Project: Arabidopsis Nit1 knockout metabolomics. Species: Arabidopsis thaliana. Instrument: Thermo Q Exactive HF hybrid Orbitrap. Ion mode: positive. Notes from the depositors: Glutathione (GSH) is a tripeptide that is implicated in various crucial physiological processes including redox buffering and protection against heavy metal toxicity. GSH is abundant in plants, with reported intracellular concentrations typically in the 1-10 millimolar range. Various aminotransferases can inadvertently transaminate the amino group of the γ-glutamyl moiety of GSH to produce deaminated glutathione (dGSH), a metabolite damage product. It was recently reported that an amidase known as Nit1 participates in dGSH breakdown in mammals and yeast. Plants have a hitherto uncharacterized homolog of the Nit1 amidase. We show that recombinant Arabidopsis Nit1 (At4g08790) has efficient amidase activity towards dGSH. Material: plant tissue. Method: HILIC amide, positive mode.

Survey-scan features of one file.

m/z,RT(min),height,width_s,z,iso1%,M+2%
256.9720,8.48,2.8e6,2,-,-,-
98.9844,8.48,2.6e6,4,-,-,-
64.7770,8.48,2.2e6,5,-,-,-
147.5676,8.48,1.8e6,4,-,-,-
64.7780,8.48,1.4e6,5,-,-,-
125.0003,8.48,5.2e6,4,-,-,-
247.0580,8.49,6.9e6,4,-,-,-
135.0814,8.50,6.1e6,4,-,-,-
171.0765,8.50,5.4e6,4,-,-,-
146.5861,8.50,1.6e6,3,-,-,-
147.5699,8.50,1.2e6,2,-,-,-
218.1250,8.50,9.4e5,4,-,-,-
102.0551,8.50,6.2e6,6,-,-,-
293.1459,8.50,6.0e6,4,-,-,-
393.1273,8.50,5.5e6,3,-,-,-
131.0472,8.50,3.9e6,5,-,-,-
169.0585,8.50,3.6e6,5,-,-,-
258.0356,8.50,3.5e6,5,-,-,-
146.1224,8.50,1.4e6,3,-,-,-
102.0745,8.50,1.0e6,6,-,-,-
256.9757,8.50,9.5e5,5,-,-,-
144.9425,8.50,9.2e5,3,-,-,-
360.1413,8.52,1.2e6,3,-,-,-
130.0544,8.52,8.2e6,6,-,-,-
147.0886,8.52,3.7e6,3,-,-,-
129.0660,8.52,3.3e6,8,-,-,-
356.1190,8.53,3.2e6,2,-,-,-
485.1619,8.53,2.3e6,2,-,-,-
130.0778,8.53,1.2e6,5,-,-,-
151.1015,8.54,1.1e6,7,-,-,-
147.0707,8.55,5.6e6,4,-,-,-
117.0296,8.55,4.2e6,3,-,-,-
258.2177,8.55,3.1e6,3,-,-,-
278.1170,8.55,3.1e6,3,-,-,-
178.0590,8.55,1.7e6,3,-,-,-
353.1168,8.55,1.7e6,2,-,-,-
144.9218,8.55,1.2e6,3,-,-,-
149.2787,8.55,1.1e6,2,-,-,-
129.0370,8.55,1.0e6,2,-,-,-
74.0237,8.55,9.8e5,2,-,-,-
